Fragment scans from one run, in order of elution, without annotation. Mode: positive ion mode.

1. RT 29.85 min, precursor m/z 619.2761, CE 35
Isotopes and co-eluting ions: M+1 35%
Mass;Relative intensity
398.2684;4.3
428.2614;4.2
438.1644;7.3
456.2233;25.0
464.2302;6.7
482.3149;4.5
573.2446;10.8
591.1680;40.2
601.2217;100.0

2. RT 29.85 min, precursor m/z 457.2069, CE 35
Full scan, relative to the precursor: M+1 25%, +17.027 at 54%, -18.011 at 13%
Mass;Relative intensity
173.1935;9.6
191.1966;45.4
209.1185;85.6
411.1299;6.3
413.2559;11.7
421.2588;18.0
438.4396;63.2
439.1486;100.0
440.2778;6.8
448.1058;14.3

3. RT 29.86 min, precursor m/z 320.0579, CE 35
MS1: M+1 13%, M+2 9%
Mass;Relative intensity
230.2097;11.3
264.1118;31.1
278.9984;100.0
296.7398;10.3

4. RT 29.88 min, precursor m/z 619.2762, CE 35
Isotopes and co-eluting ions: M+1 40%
Mass;Relative intensity
438.2267;7.3
456.1247;28.0
457.1650;6.7
482.1179;5.5
573.2629;10.5
591.2628;36.0
592.3021;12.7
600.5496;11.0
601.1862;100.0
602.2230;30.8

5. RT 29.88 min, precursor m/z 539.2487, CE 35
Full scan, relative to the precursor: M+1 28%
Mass;Relative intensity
179.1186;13.7
189.1847;36.5
197.1527;100.0
207.1805;92.1
231.0764;9.2
273.2125;67.7
291.0664;55.1
445.1592;9.6
455.2469;65.8
521.1438;21.6

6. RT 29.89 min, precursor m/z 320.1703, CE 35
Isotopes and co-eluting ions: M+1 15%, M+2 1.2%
Mass;Relative intensity
230.1071;15.3
264.0772;44.9
278.9974;100.0
296.7984;8.5

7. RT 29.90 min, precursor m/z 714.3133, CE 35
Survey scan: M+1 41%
Mass;Relative intensity
686.3447;100.0

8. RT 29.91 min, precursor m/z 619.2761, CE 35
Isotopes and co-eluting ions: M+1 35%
Mass;Relative intensity
398.2120;4.4
438.2047;6.4
456.1848;24.4
457.2103;6.5
464.1082;5.7
573.2040;7.8
591.1959;38.4
592.2128;12.6
601.2078;100.0
602.2988;32.0

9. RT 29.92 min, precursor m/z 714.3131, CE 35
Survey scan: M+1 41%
Mass;Relative intensity
686.3013;100.0

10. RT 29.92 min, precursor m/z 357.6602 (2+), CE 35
Mass;Relative intensity
284.3221;6.2
325.7961;10.4
334.7540;43.2
339.6100;15.9
348.7825;100.0
567.2742;5.5

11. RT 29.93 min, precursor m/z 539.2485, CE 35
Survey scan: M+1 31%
Mass;Relative intensity
179.1337;15.9
189.1544;40.6
197.2179;95.1
207.2421;100.0
230.9708;10.8
273.1158;70.2
291.2292;60.7
445.1088;10.9
455.3207;80.1
521.2523;35.9

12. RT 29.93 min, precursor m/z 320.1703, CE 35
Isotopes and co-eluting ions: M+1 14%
Mass;Relative intensity
153.1273;5.3
230.1029;22.8
264.0359;62.7
279.0011;100.0
296.8101;10.6
302.2161;4.1

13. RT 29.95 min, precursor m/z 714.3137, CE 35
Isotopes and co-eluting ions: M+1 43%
Mass;Relative intensity
686.3093;100.0
687.3284;40.6

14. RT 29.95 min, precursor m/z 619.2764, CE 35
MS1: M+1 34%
Mass;Relative intensity
398.2317;4.6
438.2139;6.4
456.1774;23.2
464.2141;5.6
482.1565;4.1
573.2482;8.7
591.2062;38.6
601.2296;100.0

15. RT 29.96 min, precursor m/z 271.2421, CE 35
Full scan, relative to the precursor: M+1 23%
Mass;Relative intensity
109.0673;22.1
121.0986;13.9
135.0900;19.2
149.1291;13.9
161.1450;29.2
175.1644;37.9
187.1534;14.6
201.2318;25.9
215.1807;100.0
243.0873;13.4

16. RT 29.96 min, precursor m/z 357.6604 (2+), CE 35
Mass;Relative intensity
284.1623;5.1
325.9094;14.2
334.6658;38.2
335.2675;8.6
337.1372;4.3
339.6522;19.0
343.7185;4.3
348.7942;100.0
567.1893;5.8

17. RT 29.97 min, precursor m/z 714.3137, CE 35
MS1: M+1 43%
Mass;Relative intensity
686.3454;97.1
687.3383;100.0

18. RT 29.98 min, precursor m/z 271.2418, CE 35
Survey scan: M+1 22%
Mass;Relative intensity
109.0295;28.7
119.0332;16.8
121.0932;15.1
135.1040;18.8
149.1743;14.6
161.0959;33.3
175.0871;44.1
201.1390;25.9
215.1687;100.0
229.2060;85.1

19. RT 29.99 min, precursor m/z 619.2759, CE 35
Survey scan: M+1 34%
Mass;Relative intensity
398.2333;4.5
438.2444;6.9
456.1671;24.7
464.1232;5.9
573.3964;9.9
591.1561;38.1
601.1823;100.0

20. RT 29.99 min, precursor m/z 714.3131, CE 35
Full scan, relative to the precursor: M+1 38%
Mass;Relative intensity
686.2861;100.0

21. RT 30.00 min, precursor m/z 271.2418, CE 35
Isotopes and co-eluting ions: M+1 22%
Mass;Relative intensity
109.1106;18.7
135.1395;14.5
161.1780;18.1
162.1584;29.3
188.2005;18.2
202.1997;25.4
215.1490;31.4
216.2570;100.0
229.2245;23.1
230.1826;95.1

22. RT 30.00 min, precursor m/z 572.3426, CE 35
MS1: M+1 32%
Mass;Relative intensity
271.2997;15.3
393.0539;12.2
394.1796;25.8
395.2005;4.7
419.1499;40.7
420.0639;100.0
421.1166;19.6
436.1600;5.6
437.0898;8.3
554.0318;41.6

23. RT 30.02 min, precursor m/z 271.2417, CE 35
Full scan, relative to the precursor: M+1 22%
Mass;Relative intensity
121.0657;16.2
135.0922;16.7
149.1290;14.9
161.1199;34.0
175.0944;39.4
187.1692;18.1
201.1465;28.9
215.2108;100.0
229.2101;82.6
230.2463;15.0

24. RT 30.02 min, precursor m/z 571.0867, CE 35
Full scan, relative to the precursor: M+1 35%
Mass;Relative intensity
393.1153;25.4
394.1589;5.5
419.0930;100.0
420.0665;21.0
435.1237;5.3

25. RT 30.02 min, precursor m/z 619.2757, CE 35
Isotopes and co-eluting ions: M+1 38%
Mass;Relative intensity
398.2019;5.6
438.2990;5.7
456.1978;24.8
464.2225;5.7
482.1970;4.8
573.2769;9.4
591.1734;35.8
601.1967;100.0

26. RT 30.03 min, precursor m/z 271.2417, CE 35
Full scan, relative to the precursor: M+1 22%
Mass;Relative intensity
109.0534;13.7
161.2001;15.3
162.1424;21.3
175.1290;16.5
188.2263;12.9
202.1808;19.2
215.1429;26.4
216.1722;100.0
230.2449;82.8
244.1544;11.9

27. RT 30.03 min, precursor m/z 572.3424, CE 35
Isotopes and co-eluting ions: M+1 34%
Mass;Relative intensity
393.1403;12.0
394.1862;23.6
395.1306;5.6
419.1455;40.8
420.1242;100.0
421.0923;18.6
436.1524;5.8
437.0911;8.6
530.1007;4.8
554.0568;21.8

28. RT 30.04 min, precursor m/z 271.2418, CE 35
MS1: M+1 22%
Mass;Relative intensity
109.0054;35.7
119.0526;15.1
121.0880;15.3
135.1469;18.6
161.1382;33.6
175.1321;41.5
187.1488;18.2
201.1591;27.3
215.1431;100.0
229.2463;83.3

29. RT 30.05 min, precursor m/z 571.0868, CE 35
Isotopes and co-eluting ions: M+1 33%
Mass;Relative intensity
393.0975;26.2
394.1188;5.3
419.1207;100.0
420.0703;21.9
435.1293;6.2

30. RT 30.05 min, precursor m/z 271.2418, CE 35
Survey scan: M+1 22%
Mass;Relative intensity
162.1393;21.3
175.2010;21.6
176.1597;32.9
201.2098;13.1
202.2281;26.2
215.2108;30.9
216.1819;100.0
229.2619;21.0
230.2019;93.3
244.2039;13.9

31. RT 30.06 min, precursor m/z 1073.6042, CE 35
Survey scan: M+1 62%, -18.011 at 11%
Mass;Relative intensity
616.9199;100.0
675.0931;80.3
753.7253;92.9
774.4941;95.1
825.0222;35.0
829.3002;36.1
936.3290;78.2
1054.6304;82.5

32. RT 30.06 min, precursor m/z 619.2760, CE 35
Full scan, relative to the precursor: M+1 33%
Mass;Relative intensity
398.2665;4.0
438.2338;7.7
456.1794;23.7
464.2809;6.1
482.1634;5.6
573.2592;10.9
591.2084;37.3
601.1431;100.0

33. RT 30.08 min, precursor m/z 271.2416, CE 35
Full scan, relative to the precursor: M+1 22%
Mass;Relative intensity
109.0772;32.7
119.1473;15.7
121.0998;17.6
149.1737;15.8
161.1612;28.7
175.1222;31.4
201.1987;28.7
215.1492;100.0
229.1857;82.1
230.1939;16.2

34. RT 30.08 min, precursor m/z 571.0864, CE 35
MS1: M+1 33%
Mass;Relative intensity
393.1246;25.8
394.1758;5.1
419.1125;100.0
420.1232;21.1
435.1196;5.3

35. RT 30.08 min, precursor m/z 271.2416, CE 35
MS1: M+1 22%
Mass;Relative intensity
109.0950;13.6
161.1003;15.0
162.1575;25.1
175.1817;16.3
176.1957;29.5
188.1305;15.2
215.2439;30.3
216.2067;100.0
230.1940;79.5
244.1941;11.9

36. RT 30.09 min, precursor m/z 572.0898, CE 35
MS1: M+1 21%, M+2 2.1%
Mass;Relative intensity
393.1144;24.2
394.1528;25.4
395.2354;4.7
419.1458;84.2
420.1006;100.0
421.0759;17.0
435.1960;5.3
436.1743;5.7
530.1768;5.3

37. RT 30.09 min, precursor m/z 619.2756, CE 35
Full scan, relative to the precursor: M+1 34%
Mass;Relative intensity
428.3293;4.3
438.2489;7.8
456.2272;23.6
464.2623;6.1
482.1478;5.6
573.2697;10.7
591.2067;38.3
601.2245;100.0

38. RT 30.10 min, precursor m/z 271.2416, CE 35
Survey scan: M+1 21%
Mass;Relative intensity
109.0561;33.5
119.0771;17.1
121.0541;18.2
135.0781;20.0
161.1028;33.6
175.0865;42.3
187.2131;17.1
201.1588;26.9
215.1160;100.0
229.2445;81.0

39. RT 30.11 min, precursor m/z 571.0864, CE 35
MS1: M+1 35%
Mass;Relative intensity
393.1281;25.8
394.1780;5.4
419.0798;100.0
420.1466;19.7
435.0974;5.6

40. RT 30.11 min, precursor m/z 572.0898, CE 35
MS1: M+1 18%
Mass;Relative intensity
393.0880;27.7
394.1993;22.7
419.1070;100.0
420.1223;92.5
421.1971;13.7
435.1546;6.0
436.1572;5.6
530.0907;4.3

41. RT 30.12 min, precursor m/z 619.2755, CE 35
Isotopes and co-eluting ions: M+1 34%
Mass;Relative intensity
438.2434;7.5
456.1526;25.8
464.2532;6.3
482.2242;5.7
573.2655;10.1
591.2437;40.6
601.1631;100.0

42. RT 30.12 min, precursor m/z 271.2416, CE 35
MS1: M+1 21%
Mass;Relative intensity
109.1078;15.8
135.1146;13.6
161.1677;14.5
162.1392;24.5
175.1604;21.7
176.1596;34.5
216.2073;100.0
229.2261;20.8
230.1913;99.3
244.0903;14.1

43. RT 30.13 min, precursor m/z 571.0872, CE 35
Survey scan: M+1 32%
Mass;Relative intensity
393.1600;25.0
394.1155;5.9
419.0590;100.0
420.0793;22.5
435.1548;5.7

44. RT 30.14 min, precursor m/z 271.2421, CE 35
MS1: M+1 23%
Mass;Relative intensity
119.0929;14.3
121.1557;16.7
147.1753;12.1
149.1393;14.7
161.1121;30.6
175.1372;40.9
189.1940;11.6
201.1853;30.3
215.1890;100.0
229.2133;85.4

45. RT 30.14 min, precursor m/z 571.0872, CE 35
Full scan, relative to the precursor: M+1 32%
Mass;Relative intensity
393.1425;18.7
394.1696;23.1
419.1259;71.4
420.0667;100.0
421.1633;18.5
436.1587;6.1
530.1569;4.5

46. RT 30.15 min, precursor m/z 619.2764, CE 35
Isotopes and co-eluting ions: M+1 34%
Mass;Relative intensity
428.1945;4.4
438.2015;7.1
456.2791;24.8
464.1962;4.8
470.2319;4.2
482.1312;6.6
573.3039;10.0
591.1953;44.1
601.2046;100.0

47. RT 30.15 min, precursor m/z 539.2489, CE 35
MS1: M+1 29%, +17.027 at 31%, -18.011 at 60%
Mass;Relative intensity
179.1918;17.8
189.2441;42.3
197.1974;100.0
207.1083;99.6
273.1662;72.5
291.1503;60.1
444.9623;9.7
455.1839;65.3
495.3691;8.6
521.0975;29.8

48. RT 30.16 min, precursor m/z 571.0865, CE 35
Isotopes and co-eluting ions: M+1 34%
Mass;Relative intensity
393.0787;26.5
394.0851;5.3
419.1176;100.0
420.0675;22.1
435.1422;4.9
529.0244;4.1

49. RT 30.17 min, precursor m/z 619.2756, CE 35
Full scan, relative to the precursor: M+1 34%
Mass;Relative intensity
398.2753;5.2
428.2120;6.0
438.2206;8.5
456.2073;28.0
464.1473;6.3
470.2193;5.5
482.2280;7.3
573.2410;11.2
591.2048;49.8
601.2043;100.0

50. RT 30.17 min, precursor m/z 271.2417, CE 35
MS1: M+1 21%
Mass;Relative intensity
119.0331;15.5
121.0855;14.8
135.1475;17.7
161.1809;33.5
175.1689;38.0
187.1938;16.8
189.1469;13.1
201.2469;22.2
215.1850;100.0
229.1970;86.3

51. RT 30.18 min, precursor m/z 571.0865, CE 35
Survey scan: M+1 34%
Mass;Relative intensity
393.0862;21.4
394.1141;25.4
395.1406;4.7
419.0865;69.8
420.0664;100.0
421.1055;17.4
435.2828;4.3
436.1793;5.1
530.1671;5.2

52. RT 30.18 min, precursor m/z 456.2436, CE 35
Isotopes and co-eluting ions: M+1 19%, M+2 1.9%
Mass;Relative intensity
231.0360;26.2
249.0829;26.4
289.1625;19.5
290.0716;19.9
313.0021;10.3
330.9767;12.7
348.6705;100.0
364.8196;4.7
438.1132;12.1

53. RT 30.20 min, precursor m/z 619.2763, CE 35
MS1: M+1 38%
Mass;Relative intensity
428.1732;6.2
438.1962;9.5
456.1793;32.0
457.2245;8.2
482.2565;6.8
573.2712;11.6
591.1918;51.1
592.2300;16.3
601.1906;100.0
602.2501;33.6

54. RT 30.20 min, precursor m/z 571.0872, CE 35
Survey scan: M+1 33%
Mass;Relative intensity
393.1227;24.5
394.1622;4.5
419.0773;100.0
420.1361;21.3
435.0745;5.5

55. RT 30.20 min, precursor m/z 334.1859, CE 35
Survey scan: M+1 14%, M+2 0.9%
Mass;Relative intensity
244.1469;46.0
278.0350;100.0

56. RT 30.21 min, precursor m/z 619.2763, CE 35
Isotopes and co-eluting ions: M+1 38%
Mass;Relative intensity
439.2841;8.3
456.2515;9.9
457.2232;22.1
465.2000;5.0
483.1322;6.7
574.2625;13.3
591.3329;7.8
592.3047;60.5
601.6460;17.5
602.2896;100.0

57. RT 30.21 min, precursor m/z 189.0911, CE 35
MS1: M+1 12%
Mass;Relative intensity
95.0208;4.8
105.0373;8.1
107.0311;19.2
121.0559;7.9
143.0893;9.6
145.0827;13.6
147.0676;4.7
161.0567;100.0
171.0575;71.4

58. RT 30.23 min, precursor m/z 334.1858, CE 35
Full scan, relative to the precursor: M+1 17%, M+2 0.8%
Mass;Relative intensity
244.1810;47.9
278.0117;100.0
279.1379;6.0

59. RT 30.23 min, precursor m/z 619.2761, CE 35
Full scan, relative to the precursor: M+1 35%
Mass;Relative intensity
398.2108;5.3
428.2081;5.3
438.1893;9.1
456.2868;28.0
464.2798;6.1
470.1320;6.1
482.1390;8.1
573.2589;12.0
591.1750;54.2
601.1736;100.0

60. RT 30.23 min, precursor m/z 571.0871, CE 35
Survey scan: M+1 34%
Mass;Relative intensity
393.1072;26.8
394.1445;5.2
419.1246;100.0
420.2295;18.2
435.1506;5.8

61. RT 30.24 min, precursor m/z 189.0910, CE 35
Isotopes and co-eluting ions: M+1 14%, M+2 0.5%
Mass;Relative intensity
95.0577;4.0
105.0375;8.3
107.1075;18.3
121.0222;9.9
143.0732;8.7
145.0784;14.0
147.0549;4.7
161.1062;100.0
171.1035;73.9

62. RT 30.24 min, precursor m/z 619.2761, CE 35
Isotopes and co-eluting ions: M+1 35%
Mass;Relative intensity
439.2202;7.0
456.2191;9.0
457.2241;20.0
465.2053;4.5
483.1369;6.5
574.2115;12.2
591.6040;10.9
592.2874;44.0
602.1396;100.0

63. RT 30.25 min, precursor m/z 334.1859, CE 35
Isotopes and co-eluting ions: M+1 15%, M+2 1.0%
Mass;Relative intensity
244.2063;48.9
278.0934;100.0
279.1386;4.5

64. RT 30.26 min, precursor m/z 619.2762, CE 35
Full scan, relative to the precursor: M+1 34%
Mass;Relative intensity
398.2114;4.3
428.2748;6.4
438.2067;8.7
456.1878;27.6
464.1793;5.8
470.1350;7.0
482.1508;7.6
573.1917;13.6
591.2302;52.5
601.2278;100.0

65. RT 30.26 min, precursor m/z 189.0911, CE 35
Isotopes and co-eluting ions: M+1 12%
Mass;Relative intensity
95.0624;4.0
105.0287;8.5
107.0399;19.1
121.0951;7.8
143.1550;9.0
145.1511;13.8
147.0640;4.4
161.0873;100.0
171.0739;70.8

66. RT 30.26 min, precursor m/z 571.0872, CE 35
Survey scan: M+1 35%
Mass;Relative intensity
393.1390;25.2
394.1274;5.5
419.0658;100.0
420.1356;23.1
435.1582;5.3

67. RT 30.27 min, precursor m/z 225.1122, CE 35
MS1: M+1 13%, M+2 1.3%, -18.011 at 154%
Mass;Relative intensity
188.9316;19.8
206.0336;14.6
206.8450;100.0
209.0440;39.4
210.8624;4.5

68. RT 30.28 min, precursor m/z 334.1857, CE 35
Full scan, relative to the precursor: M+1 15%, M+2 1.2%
Mass;Relative intensity
244.1399;48.2
278.0436;100.0
279.1643;5.4

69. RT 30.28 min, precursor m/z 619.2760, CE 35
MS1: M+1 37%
Mass;Relative intensity
428.2770;5.7
438.2037;7.7
456.2029;29.7
464.1606;6.5
470.3315;5.0
482.2754;6.0
573.2011;12.4
591.1747;47.8
601.1776;100.0

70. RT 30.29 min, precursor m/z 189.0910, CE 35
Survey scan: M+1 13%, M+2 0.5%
Mass;Relative intensity
95.0907;4.5
105.0309;9.5
107.0375;18.5
121.0116;8.6
143.1211;9.4
145.1739;13.7
147.1505;4.5
161.0578;100.0
171.0938;74.1

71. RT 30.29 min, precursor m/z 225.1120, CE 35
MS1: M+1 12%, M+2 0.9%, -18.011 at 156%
Mass;Relative intensity
188.9254;18.9
206.1760;10.6
206.9071;100.0
209.0312;48.2
210.9064;5.7

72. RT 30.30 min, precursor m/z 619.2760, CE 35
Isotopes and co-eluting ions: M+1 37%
Mass;Relative intensity
439.2325;5.8
456.3385;10.6
457.2039;19.3
465.2420;4.6
483.1796;4.7
574.2338;11.0
591.6627;9.3
592.2929;36.9
602.2344;100.0

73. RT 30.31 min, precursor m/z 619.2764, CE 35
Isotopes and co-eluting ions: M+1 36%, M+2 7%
Mass;Relative intensity
438.1454;7.3
456.1672;26.0
457.2397;7.2
464.1625;5.9
482.1495;5.4
573.2411;8.7
591.2164;39.6
592.2571;12.6
601.2385;100.0
602.3406;25.4

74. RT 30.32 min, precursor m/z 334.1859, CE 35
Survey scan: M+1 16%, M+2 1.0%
Mass;Relative intensity
244.1664;48.7
278.0529;100.0

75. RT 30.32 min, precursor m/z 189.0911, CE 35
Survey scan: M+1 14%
Mass;Relative intensity
95.1207;4.4
105.0276;8.7
107.1136;18.9
121.0356;9.8
143.0879;9.6
145.1429;13.7
147.0915;5.4
161.0958;100.0
171.0743;77.3

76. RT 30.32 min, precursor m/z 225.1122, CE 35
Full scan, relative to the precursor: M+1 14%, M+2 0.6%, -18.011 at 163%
Mass;Relative intensity
183.0874;4.0
188.9463;22.5
206.9787;100.0
209.0195;86.0
211.0154;7.9

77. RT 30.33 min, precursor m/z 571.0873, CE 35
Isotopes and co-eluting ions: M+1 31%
Mass;Relative intensity
393.1354;26.3
394.1470;4.4
419.1070;100.0
420.1619;19.7
435.0905;6.0

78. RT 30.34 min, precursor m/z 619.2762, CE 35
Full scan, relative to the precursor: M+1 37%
Mass;Relative intensity
438.2169;6.0
456.1810;21.0
457.2423;4.8
464.1337;4.9
573.2236;7.6
591.2315;34.8
592.2243;10.5
601.2094;100.0
602.3017;30.2

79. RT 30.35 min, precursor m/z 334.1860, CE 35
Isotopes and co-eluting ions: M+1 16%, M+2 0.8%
Mass;Relative intensity
244.1154;47.8
278.1304;100.0

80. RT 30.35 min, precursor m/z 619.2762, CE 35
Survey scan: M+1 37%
Mass;Relative intensity
439.2733;5.1
456.3790;8.6
457.1753;13.7
465.2245;4.0
574.3041;8.1
591.4992;7.1
592.2162;31.0
602.1467;100.0

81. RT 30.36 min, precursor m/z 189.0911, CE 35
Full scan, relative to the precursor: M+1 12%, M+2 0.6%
Mass;Relative intensity
105.0254;8.0
107.0323;16.7
121.0305;8.4
143.1756;9.9
145.0942;13.9
147.0918;4.4
161.1013;100.0
171.0405;76.3

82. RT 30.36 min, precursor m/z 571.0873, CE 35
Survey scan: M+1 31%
Mass;Relative intensity
393.0981;25.4
394.1819;5.2
419.1016;100.0
420.1006;21.9
435.1502;4.7

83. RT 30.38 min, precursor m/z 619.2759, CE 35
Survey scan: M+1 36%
Mass;Relative intensity
438.2943;4.6
456.2299;19.3
457.2955;4.7
464.1896;4.4
573.3104;7.9
591.2175;29.8
592.2305;9.9
601.2389;100.0
602.2160;31.3

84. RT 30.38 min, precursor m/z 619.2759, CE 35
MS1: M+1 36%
Mass;Relative intensity
439.2071;5.2
456.2374;7.0
457.2090;16.5
574.1791;8.3
591.5978;5.9
592.2844;29.9
602.2300;100.0

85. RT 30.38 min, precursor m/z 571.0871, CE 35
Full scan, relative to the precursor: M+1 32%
Mass;Relative intensity
393.1675;27.0
394.0909;5.9
419.1075;100.0
420.1561;20.5
435.1544;5.5

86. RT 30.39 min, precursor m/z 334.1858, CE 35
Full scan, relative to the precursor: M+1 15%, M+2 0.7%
Mass;Relative intensity
244.1282;51.7
278.0866;100.0

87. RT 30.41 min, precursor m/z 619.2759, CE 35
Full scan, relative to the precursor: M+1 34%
Mass;Relative intensity
398.2358;4.1
438.1998;5.4
456.1242;19.1
457.1652;4.6
464.2236;4.8
573.2433;6.4
591.1658;26.3
592.2220;8.4
601.1721;100.0
602.2845;31.3

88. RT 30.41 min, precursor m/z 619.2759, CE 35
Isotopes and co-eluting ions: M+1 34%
Mass;Relative intensity
439.2319;4.4
456.2807;7.5
457.2084;14.4
465.2645;4.4
574.3349;8.0
591.6098;8.5
592.2619;26.7
601.5775;14.5
602.2519;100.0

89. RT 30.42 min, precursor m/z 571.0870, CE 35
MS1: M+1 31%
Mass;Relative intensity
393.0913;26.7
394.2007;5.1
419.0818;100.0
420.0668;22.2
435.1817;7.1

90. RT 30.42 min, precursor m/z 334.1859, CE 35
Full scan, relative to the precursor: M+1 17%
Mass;Relative intensity
244.2702;50.7
278.0348;100.0

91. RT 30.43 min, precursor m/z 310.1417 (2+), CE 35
Mass;Relative intensity
164.0946;16.3
287.2803;18.2
292.2471;9.5
296.2888;100.0
301.2785;91.9
428.2794;5.8
438.3024;5.5
456.2213;10.9

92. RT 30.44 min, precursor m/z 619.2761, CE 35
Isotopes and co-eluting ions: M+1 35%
Mass;Relative intensity
438.0685;5.3
456.2263;16.1
464.1405;4.3
573.2319;6.0
591.1895;23.1
592.1660;7.9
601.1778;100.0
602.2088;29.5

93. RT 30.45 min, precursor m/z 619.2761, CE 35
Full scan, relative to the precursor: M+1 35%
Mass;Relative intensity
456.2242;5.6
457.2229;13.0
574.3817;6.4
592.1416;29.7
602.1465;100.0

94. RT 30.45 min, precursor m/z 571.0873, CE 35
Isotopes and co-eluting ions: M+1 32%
Mass;Relative intensity
393.1194;24.5
394.1286;5.0
419.1082;100.0
420.1473;22.1
435.1202;5.3
445.1323;5.6

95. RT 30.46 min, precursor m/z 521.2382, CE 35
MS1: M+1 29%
Mass;Relative intensity
199.1865;4.2
255.2286;100.0
273.1670;14.1
315.2514;4.1
477.2069;5.0
485.2607;4.5
503.1383;14.6

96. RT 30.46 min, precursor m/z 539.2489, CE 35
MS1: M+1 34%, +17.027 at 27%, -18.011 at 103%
Mass;Relative intensity
179.2088;12.2
189.1820;31.6
197.1869;100.0
207.1035;94.6
255.2812;8.0
273.2217;57.5
291.1281;39.3
444.9517;10.2
455.1429;64.6
521.0759;24.1

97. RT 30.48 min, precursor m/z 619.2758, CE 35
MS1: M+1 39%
Mass;Relative intensity
438.2083;4.6
456.2386;15.6
464.2090;4.0
573.2396;6.6
591.2213;22.1
592.2247;8.6
601.2398;100.0
602.2509;28.9

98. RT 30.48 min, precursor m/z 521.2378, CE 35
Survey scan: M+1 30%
Mass;Relative intensity
199.2276;4.1
255.2297;100.0
273.2655;13.8
315.2294;4.1
477.4520;4.2
485.1710;4.9
503.2074;15.0

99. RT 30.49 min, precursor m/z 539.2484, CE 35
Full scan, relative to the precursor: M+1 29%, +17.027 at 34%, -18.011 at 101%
Mass;Relative intensity
179.1425;13.8
189.1649;35.7
197.1600;100.0
207.2292;89.6
231.0411;6.5
273.2651;52.1
291.2542;34.0
444.9848;9.9
455.2244;61.6
521.3183;20.6

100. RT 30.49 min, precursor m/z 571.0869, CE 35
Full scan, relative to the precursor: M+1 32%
Mass;Relative intensity
287.1066;4.4
393.1102;16.8
419.0997;100.0
420.1598;21.8
445.0811;31.2
446.2274;7.5
553.1583;6.8

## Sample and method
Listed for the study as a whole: Physcomitrium patens, blank sample
MS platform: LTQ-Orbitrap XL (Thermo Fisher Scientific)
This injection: treatment: 34S treatment; organism: Physcomitrium patens; tissue: gametophore; strain: Gransden
Data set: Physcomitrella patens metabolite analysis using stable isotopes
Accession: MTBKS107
